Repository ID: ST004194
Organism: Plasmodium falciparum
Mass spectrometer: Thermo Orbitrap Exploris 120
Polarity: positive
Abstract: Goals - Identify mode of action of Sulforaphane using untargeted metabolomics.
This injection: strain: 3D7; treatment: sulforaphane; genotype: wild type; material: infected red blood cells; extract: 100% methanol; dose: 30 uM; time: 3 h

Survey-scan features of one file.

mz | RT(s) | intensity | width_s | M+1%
114.037 | 534 | 2.8e6 | 28 | -
187.108 | 535 | 4.1e7 | 17 | 8
150.058 | 535 | 1.7e7 | 12 | 6
104.071 | 535 | 3.1e6 | 6 | -
75.502 | 537 | 3.1e6 | 5 | -
696.207 | 539 | 4.1e6 | 24 | -
485.096 | 543 | 2.5e6 | 17 | 16
485.119 | 545 | 4.2e8 | 16 | 21
217.118 | 545 | 2.1e7 | 20 | 9
178.035 | 545 | 1.6e7 | 14 | -
188.071 | 545 | 5.9e6 | 10 | -
205.097 | 545 | 5.5e6 | 10 | 17
104.071 | 545 | 2.9e6 | 9 | -
475.326 | 545 | 4.0e6 | 17 | -
969.232 | 546 | 5.5e6 | 15 | -
488.118 | 547 | 9.4e6 | 16 | -
485.142 | 547 | 3.7e6 | 14 | -
485.138 | 547 | 2.9e6 | 16 | -
507.101 | 551 | 2.8e6 | 26 | -
198.124 | 554 | 3.2e6 | 14 | 9
104.071 | 558 | 3.7e6 | 30 | -
118.086 | 561 | 4.1e6 | 12 | -
130.086 | 562 | 1.8e7 | 5 | 7
213.098 | 565 | 1.5e7 | 27 | -
118.123 | 565 | 3.6e6 | 21 | -
130.086 | 567 | 3.5e7 | 5 | 6
130.086 | 569 | 3.6e7 | 7 | 6
203.139 | 569 | 8.6e6 | 12 | 9
341.174 | 569 | 3.8e6 | 13 | -
118.086 | 570 | 3.3e7 | 6 | -
171.113 | 573 | 2.6e6 | 92 | -
118.086 | 574 | 3.5e7 | 6 | -
241.155 | 575 | 4.6e6 | 14 | 12
72.081 | 576 | 1.1e7 | 15 | 5
118.086 | 576 | 3.9e7 | 10 | 5
172.133 | 578 | 7.1e6 | 12 | -
116.071 | 579 | 2.8e7 | 3 | -
616.177 | 579 | 4.5e6 | 83 | 42
224.128 | 579 | 4.0e6 | 92 | -
262.129 | 580 | 1.3e7 | 13 | -
